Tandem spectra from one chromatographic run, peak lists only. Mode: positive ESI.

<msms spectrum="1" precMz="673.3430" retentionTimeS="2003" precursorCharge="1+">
<mz>72.0813 120.0808 259.1691 264.1222 297.1590 325.1537 327.1690 337.1529 345.1794 355.1643</mz>
<int>19.9 18.7 19.4 21.5 100.0 44.4 82.4 22.2 42.8 25.7</int>
</msms>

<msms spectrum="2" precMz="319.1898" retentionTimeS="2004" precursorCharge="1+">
<mz>189.0906 190.0939 241.1581 242.1615 249.1115 250.1150 259.1686 260.1720 283.1686 301.1791</mz>
<int>100.0 10.2 55.8 9.0 47.5 7.0 93.3 15.7 7.4 9.5</int>
</msms>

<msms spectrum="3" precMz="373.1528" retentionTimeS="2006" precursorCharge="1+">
<mz>209.0440 239.0585 240.0617 257.0690 258.0724 275.0795 287.0283 305.0388 355.0801 373.1523</mz>
<int>24.5 50.9 4.1 100.0 8.4 14.2 5.4 4.2 8.8 17.0</int>
</msms>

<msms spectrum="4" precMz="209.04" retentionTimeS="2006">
<mz>84.9601 102.9704 105.0386 120.9807 125.9861 143.9965 147.0325 177.0668 191.0586 209.0439</mz>
<int>100.0 29.2 6.5 7.4 43.8 11.2 4.7 6.9 9.1 57.8</int>
</msms>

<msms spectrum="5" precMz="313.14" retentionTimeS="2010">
<mz>91.0546 92.0580 149.0231 191.0587 211.0800 216.1085 220.0853 241.1583 246.1190 271.0253</mz>
<int>100.0 6.3 43.4 5.5 5.1 18.0 3.1 4.0 5.0 4.9</int>
</msms>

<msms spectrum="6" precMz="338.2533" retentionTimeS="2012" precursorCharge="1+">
<mz>101.0600 189.0907 190.0940 203.0760 241.1581 242.1615 243.1644 249.1116 259.1687 260.1721</mz>
<int>45.9 100.0 30.9 20.0 27.9 75.8 15.4 13.1 92.3 59.1</int>
</msms>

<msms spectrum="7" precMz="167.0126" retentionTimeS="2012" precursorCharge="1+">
<mz>84.9601 96.0421 97.0500 102.9705 105.0386 110.0576 120.9808 124.0731 125.9862 146.0860</mz>
<int>100.0 6.0 5.5 30.9 10.6 12.2 6.9 6.0 13.7 37.3</int>
</msms>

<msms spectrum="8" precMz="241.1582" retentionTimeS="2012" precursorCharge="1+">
<mz>166.0047 171.0802 173.0960 185.0959 188.0773 197.0827 199.1115 200.1149 212.1192 241.1583</mz>
<int>2.3 6.5 2.8 2.5 15.3 17.5 40.6 5.4 4.2 100.0</int>
</msms>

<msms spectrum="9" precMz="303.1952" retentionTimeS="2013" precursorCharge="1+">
<mz>111.1170 175.0751 187.0751 215.1064 231.1376 233.1169 273.1843 285.1844 286.1879 303.1950</mz>
<int>22.7 26.0 21.3 47.6 21.3 42.2 17.5 100.0 18.1 32.4</int>
</msms>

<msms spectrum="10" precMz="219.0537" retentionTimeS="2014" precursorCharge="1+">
<mz>129.0223 147.0326 165.0431 173.0483 175.0812 188.0773 191.0588 197.0827 209.0694 219.0538</mz>
<int>12.0 47.3 7.9 35.8 7.3 14.3 100.0 10.7 7.9 23.1</int>
</msms>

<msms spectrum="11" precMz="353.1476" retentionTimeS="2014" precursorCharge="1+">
<mz>147.0326 173.0483 189.0907 191.0587 192.0621 209.0694 219.0536 220.0569 237.0641 307.1421</mz>
<int>2.6 13.2 2.0 29.2 1.5 1.7 100.0 6.6 4.8 4.3</int>
</msms>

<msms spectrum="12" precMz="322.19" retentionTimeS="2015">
<mz>173.0595 189.0206 191.0588 207.0311 215.1064 233.1167 243.1743 277.0967 285.1844 286.1877</mz>
<int>40.5 71.7 34.8 89.3 54.0 37.4 74.6 49.6 100.0 40.7</int>
</msms>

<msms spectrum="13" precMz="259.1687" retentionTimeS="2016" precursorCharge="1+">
<mz>147.0326 173.0482 189.0907 191.0587 199.1114 209.0693 219.0536 241.1581 242.1615 259.1688</mz>
<int>17.6 32.0 16.6 84.7 39.3 5.4 83.8 100.0 16.2 9.2</int>
</msms>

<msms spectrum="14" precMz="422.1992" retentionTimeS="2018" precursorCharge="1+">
<mz>116.0164 118.0321 144.0111 162.0215 163.0251 191.0587 193.0545 275.1219 375.1167 376.1188</mz>
<int>12.1 6.2 11.5 100.0 4.5 4.2 6.0 12.4 6.4 4.0</int>
</msms>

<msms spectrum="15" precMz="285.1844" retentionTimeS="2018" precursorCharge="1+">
<mz>173.0594 187.0750 203.0586 215.1063 229.1217 243.1376 257.1894 267.1737 268.1772 285.1842</mz>
<int>44.4 17.7 38.5 43.5 12.3 27.1 19.8 98.5 18.5 100.0</int>
</msms>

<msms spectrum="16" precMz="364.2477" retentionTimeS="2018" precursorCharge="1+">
<mz>189.0907 190.0939 191.0587 241.1581 242.1613 249.1116 259.1687 260.1721 285.1843 319.1892</mz>
<int>41.0 4.2 4.7 25.5 4.5 26.0 100.0 16.1 4.0 10.4</int>
</msms>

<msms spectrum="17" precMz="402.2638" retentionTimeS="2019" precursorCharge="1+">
<mz>118.0863 119.0895 191.0589 193.0488 209.0440 221.0440 241.1582 297.0748 357.1360 402.2632</mz>
<int>100.0 4.0 1.9 2.0 47.3 1.9 3.8 2.8 6.2 63.2</int>
</msms>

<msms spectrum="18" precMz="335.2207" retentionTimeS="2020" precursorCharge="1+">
<mz>109.1013 155.0852 183.1165 239.1789 241.1580 257.1893 259.1687 275.1999 276.2032 335.2202</mz>
<int>4.6 8.5 6.8 10.1 100.0 5.3 19.5 32.3 6.5 3.8</int>
</msms>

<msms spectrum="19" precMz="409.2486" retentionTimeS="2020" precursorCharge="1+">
<mz>123.0552 159.0800 189.0905 217.1221 229.1582 241.1581 243.1738 287.1998 288.2032 409.2479</mz>
<int>13.2 7.4 8.6 6.8 11.2 22.9 14.6 100.0 16.9 97.6</int>
</msms>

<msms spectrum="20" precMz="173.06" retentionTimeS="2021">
<mz>67.0548 96.0335 105.0386 109.1013 114.0438 118.0463 132.0617 140.0591 141.0669 154.0747</mz>
<int>5.5 22.3 54.0 10.8 8.0 10.9 11.6 8.7 4.9 100.0</int>
</msms>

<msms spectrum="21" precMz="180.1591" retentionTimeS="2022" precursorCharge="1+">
<mz>56.9655 89.0601 97.9916 105.0337 116.0020 121.1012 140.0591 145.0170 163.0275 163.0750</mz>
<int>100.0 5.8 66.6 5.3 11.1 4.8 4.9 5.9 8.0 8.3</int>
</msms>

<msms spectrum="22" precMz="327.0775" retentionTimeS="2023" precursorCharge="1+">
<mz>98.9845 153.0696 173.0483 191.0587 193.0470 193.0544 233.0358 251.0464 267.1737 327.0769</mz>
<int>25.5 8.2 3.8 9.6 4.7 8.1 15.2 5.2 6.6 100.0</int>
</msms>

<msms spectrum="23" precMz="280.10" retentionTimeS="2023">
<mz>57.0706 149.0230 150.0263 191.0585 216.9502 252.1012 253.1046</mz>
<int>7.2 100.0 14.6 1.6 1.3 10.2 1.6</int>
</msms>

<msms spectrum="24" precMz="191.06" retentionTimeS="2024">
<mz>59.0499 105.9631 108.9043 110.0088 128.0191 149.0231 149.9305 149.9525 150.0264 191.0588</mz>
<int>22.3 18.3 73.9 41.7 62.5 100.0 71.8 10.2 16.7 8.0</int>
</msms>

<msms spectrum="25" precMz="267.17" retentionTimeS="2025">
<mz>98.9845 173.0482 191.0587 197.0957 203.0825 212.0877 216.1085 241.1582 247.1268 267.1738</mz>
<int>22.6 38.5 89.6 32.2 23.3 33.2 100.0 46.9 17.2 67.5</int>
</msms>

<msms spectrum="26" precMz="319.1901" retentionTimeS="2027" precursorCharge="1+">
<mz>189.0906 190.0939 199.1113 241.1581 242.1615 249.1116 259.1687 260.1720 283.1687 301.1792</mz>
<int>92.5 9.1 7.9 79.2 12.0 38.6 100.0 14.1 12.2 15.5</int>
</msms>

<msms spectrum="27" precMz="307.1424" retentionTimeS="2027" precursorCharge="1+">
<mz>147.0326 173.0482 175.0813 189.0205 191.0587 192.0620 207.0311 239.0696 278.1009 279.1135</mz>
<int>25.6 36.2 6.4 13.3 100.0 7.5 23.0 7.3 7.7 7.5</int>
</msms>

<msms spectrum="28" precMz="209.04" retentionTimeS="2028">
<mz>84.9601 102.9705 107.0857 120.9808 125.9862 143.9965 145.0090 181.0491 191.0587 195.0285</mz>
<int>100.0 29.1 3.8 7.0 46.8 10.9 3.5 3.2 4.3 6.2</int>
</msms>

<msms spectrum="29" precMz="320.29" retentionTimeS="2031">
<mz>173.0594 187.0750 189.0906 215.1063 233.1169 243.1740 259.1687 260.1721 285.1842 320.2938</mz>
<int>33.0 23.5 37.7 52.9 34.5 29.1 37.0 23.6 100.0 75.1</int>
</msms>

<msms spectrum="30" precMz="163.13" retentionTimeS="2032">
<mz>56.9655 57.0706 73.0290 82.0143 89.0601 100.0246 105.0337 119.0016 123.0403 145.0169</mz>
<int>8.4 16.8 14.5 62.5 41.6 100.0 69.9 11.0 10.9 8.5</int>
</msms>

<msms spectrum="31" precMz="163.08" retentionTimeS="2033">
<mz>56.9655 57.0706 73.0290 82.0143 89.0601 100.0246 105.0337 119.0016 123.0403 145.0169</mz>
<int>8.2 18.6 16.9 67.1 46.4 100.0 83.5 11.9 11.6 9.3</int>
</msms>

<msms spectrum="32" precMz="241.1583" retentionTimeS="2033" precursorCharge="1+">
<mz>154.0460 163.0512 171.0801 180.0797 188.0771 189.0849 197.0825 199.1113 200.1146 241.1581</mz>
<int>5.5 18.2 11.9 6.7 9.5 18.5 7.2 39.9 5.6 100.0</int>
</msms>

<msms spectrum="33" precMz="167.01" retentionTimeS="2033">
<mz>84.9602 96.0422 97.0500 102.9705 105.0387 110.0577 120.9809 124.0731 125.9862 146.0860</mz>
<int>100.0 5.5 5.3 27.2 10.6 10.9 6.4 5.1 12.7 31.8</int>
</msms>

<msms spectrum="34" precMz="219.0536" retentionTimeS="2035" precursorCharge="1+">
<mz>103.0068 129.0222 147.0325 154.9414 165.0432 173.0482 175.0811 191.0587 209.0692 219.0536</mz>
<int>6.2 12.0 45.0 5.3 8.9 37.6 6.8 100.0 8.7 21.7</int>
</msms>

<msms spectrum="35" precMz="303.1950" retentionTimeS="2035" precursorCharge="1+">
<mz>175.0752 187.0751 203.1064 215.1064 231.1377 233.1169 273.1844 285.1844 286.1879 303.1950</mz>
<int>24.0 18.9 16.0 56.2 21.1 41.3 21.3 100.0 20.8 23.5</int>
</msms>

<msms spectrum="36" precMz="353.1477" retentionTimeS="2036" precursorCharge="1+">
<mz>147.0326 173.0482 189.0906 191.0587 192.0621 209.0693 219.0536 220.0569 237.0641 307.1420</mz>
<int>3.0 13.3 1.6 29.8 1.6 1.8 100.0 6.7 5.2 4.1</int>
</msms>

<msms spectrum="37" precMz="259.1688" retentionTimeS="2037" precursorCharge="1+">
<mz>147.0326 173.0483 189.0909 191.0587 199.1114 209.0693 219.0536 241.1582 242.1616 259.1689</mz>
<int>19.9 42.9 8.6 100.0 17.5 6.0 98.4 42.9 7.3 6.9</int>
</msms>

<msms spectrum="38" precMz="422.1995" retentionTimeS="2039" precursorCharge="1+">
<mz>100.0396 116.0166 126.0009 144.0113 162.0217 193.0548 215.1064 268.1815 269.1896 375.1172</mz>
<int>5.4 12.2 5.3 17.1 100.0 6.4 5.8 5.8 12.7 5.4</int>
</msms>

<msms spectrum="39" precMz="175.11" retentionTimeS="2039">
<mz>73.0654 89.0601 96.0335 105.0386 118.0463 132.0618 140.0591 154.0747 173.0482 175.1114</mz>
<int>9.2 4.9 27.4 51.1 10.0 13.0 8.9 100.0 10.2 13.3</int>
</msms>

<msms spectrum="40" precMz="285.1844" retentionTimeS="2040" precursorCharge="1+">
<mz>173.0594 187.0749 203.0586 215.1062 243.1375 257.1530 257.1895 267.1737 268.1770 285.1841</mz>
<int>42.6 19.9 27.6 44.0 26.6 12.1 14.6 73.7 13.9 100.0</int>
</msms>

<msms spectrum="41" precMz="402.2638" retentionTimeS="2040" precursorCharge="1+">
<mz>118.0863 119.0896 160.0601 191.0586 209.0442 241.1578 402.2634</mz>
<int>100.0 3.5 1.3 1.2 2.7 2.1 54.4</int>
</msms>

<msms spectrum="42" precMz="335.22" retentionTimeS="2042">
<mz>239.1788 241.1581 242.1659 243.1693 257.1532 259.1687 275.1999 276.2033 302.1868 303.1903</mz>
<int>6.9 53.2 74.3 12.5 8.3 8.3 50.2 8.7 100.0 20.3</int>
</msms>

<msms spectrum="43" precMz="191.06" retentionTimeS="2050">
<mz>59.0499 105.9632 108.9044 110.0089 128.0192 149.0231 149.9305 149.9525 150.0264 191.0588</mz>
<int>22.7 17.5 77.0 41.6 57.4 100.0 71.6 9.4 14.2 10.1</int>
</msms>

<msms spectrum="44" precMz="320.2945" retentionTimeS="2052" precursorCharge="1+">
<mz>91.0546 189.0908 215.1065 228.2319 233.1171 243.1741 259.1689 260.1723 285.1844 320.2940</mz>
<int>20.8 13.2 18.4 23.5 9.3 14.8 12.0 10.2 29.7 100.0</int>
</msms>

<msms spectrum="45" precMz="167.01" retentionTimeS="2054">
<mz>84.9601 96.0421 97.0499 102.9705 105.0386 110.0576 120.9808 124.0731 125.9862 146.0860</mz>
<int>100.0 7.3 6.8 30.6 11.4 12.8 7.3 6.0 13.0 39.6</int>
</msms>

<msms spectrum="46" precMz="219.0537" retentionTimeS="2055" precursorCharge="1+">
<mz>103.0068 129.0221 147.0325 154.9412 165.0431 173.0481 175.0811 191.0586 209.0691 219.0535</mz>
<int>7.6 10.6 49.8 6.1 9.6 37.6 8.4 100.0 8.9 22.2</int>
</msms>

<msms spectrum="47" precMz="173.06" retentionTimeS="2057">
<mz>96.0335 105.0387 109.1013 114.0438 118.0463 129.0099 132.0618 140.0591 141.0670 154.0748</mz>
<int>20.8 56.6 9.1 6.7 9.5 5.3 11.9 9.1 5.2 100.0</int>
</msms>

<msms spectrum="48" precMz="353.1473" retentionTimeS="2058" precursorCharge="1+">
<mz>147.0326 173.0482 191.0587 192.0621 209.0693 219.0536 220.0569 237.0641 307.1421</mz>
<int>2.8 13.6 30.2 1.5 1.9 100.0 6.2 5.1 4.3</int>
</msms>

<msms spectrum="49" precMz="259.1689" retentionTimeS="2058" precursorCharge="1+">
<mz>147.0325 154.9413 173.0482 189.0907 191.0586 199.1113 209.0692 219.0535 237.0640 241.1581</mz>
<int>20.4 4.8 41.6 6.7 100.0 6.7 5.7 96.8 4.5 18.4</int>
</msms>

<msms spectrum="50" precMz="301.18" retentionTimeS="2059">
<mz>191.0588 215.1063 220.0488 227.1426 241.1219 241.1582 242.1660 269.0439 283.1688 301.1793</mz>
<int>7.6 17.8 8.2 22.4 12.7 14.8 100.0 12.9 32.7 19.8</int>
</msms>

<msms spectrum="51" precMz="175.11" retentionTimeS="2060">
<mz>73.0653 89.0601 96.0334 105.0386 118.0463 132.0617 140.0591 154.0747 173.0482 175.1114</mz>
<int>9.7 5.3 28.7 51.6 9.9 13.2 9.3 100.0 11.0 11.8</int>
</msms>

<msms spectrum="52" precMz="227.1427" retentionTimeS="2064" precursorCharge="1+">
<mz>56.9655 100.9913 119.0016 131.0188 145.0170 163.0274 163.9399 187.0812 205.0917 227.1426</mz>
<int>13.5 20.0 33.1 13.1 71.7 100.0 8.4 31.0 12.3 27.8</int>
</msms>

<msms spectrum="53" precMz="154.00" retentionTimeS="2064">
<mz>73.0654 74.0687 91.0232 96.0335 105.0386 114.0438 118.0463 132.0617 136.1047 147.0326</mz>
<int>10.7 11.3 15.7 27.7 100.0 18.4 9.5 6.1 7.9 9.0</int>
</msms>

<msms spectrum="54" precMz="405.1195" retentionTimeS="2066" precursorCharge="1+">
<mz>118.0863 173.0482 181.0491 191.0588 209.0440 215.1063 271.0254 272.0286 285.1842 289.0370</mz>
<int>33.5 2.5 9.0 5.6 14.1 15.1 100.0 5.7 9.5 7.6</int>
</msms>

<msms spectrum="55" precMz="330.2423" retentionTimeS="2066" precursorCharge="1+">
<mz>91.0546 98.9845 149.0231 199.1114 269.1895 270.1929 272.0674 287.0908 289.1066 313.0700</mz>
<int>11.0 3.8 5.3 5.8 100.0 18.0 3.2 2.9 7.0 2.7</int>
</msms>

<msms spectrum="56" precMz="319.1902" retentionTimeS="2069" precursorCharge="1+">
<mz>91.0546 189.0906 215.1062 228.2317 241.1217 241.1580 259.1687 283.1685 284.1719 301.1790</mz>
<int>8.1 35.4 27.7 8.3 45.6 25.7 41.0 100.0 17.5 19.5</int>
</msms>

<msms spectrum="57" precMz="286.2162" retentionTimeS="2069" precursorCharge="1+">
<mz>69.0705 111.1169 191.0586 199.1113 227.1425 241.0353 267.1737 268.1771 269.1892 270.1926</mz>
<int>6.6 6.2 4.9 9.9 4.6 7.2 11.1 6.3 100.0 18.2</int>
</msms>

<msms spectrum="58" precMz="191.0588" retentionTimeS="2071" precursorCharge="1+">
<mz>59.0499 105.9632 108.9044 110.0089 128.0192 147.0326 149.0231 149.9305 150.0264 191.0588</mz>
<int>27.0 20.3 79.6 39.4 53.5 14.8 100.0 80.1 14.3 13.0</int>
</msms>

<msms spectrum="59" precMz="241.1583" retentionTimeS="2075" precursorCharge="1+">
<mz>166.0046 171.0800 172.0834 185.0958 188.0773 197.0825 199.1114 201.1593 227.1425 241.1581</mz>
<int>5.5 100.0 10.8 7.9 8.8 5.6 14.5 18.8 5.0 60.8</int>
</msms>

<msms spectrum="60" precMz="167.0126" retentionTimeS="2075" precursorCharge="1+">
<mz>84.9601 96.0422 97.0500 102.9705 105.0387 110.0576 120.9808 124.0731 125.9862 146.0860</mz>
<int>100.0 5.6 5.3 28.2 8.6 10.8 6.0 5.2 13.5 35.3</int>
</msms>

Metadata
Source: Aspergillus wentii
Mass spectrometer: Q Exactive
Study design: Fungal artificial chromosome mass spectrometry (FAC-MS) study in which Aspergillus species extracts are used to detect metabolites from heterologously expressed biosynthetic gene clusters. Runs cover A. aculeatus, A. terreus and A. wentii, four each.
Dataset: FAC-MS A terreus
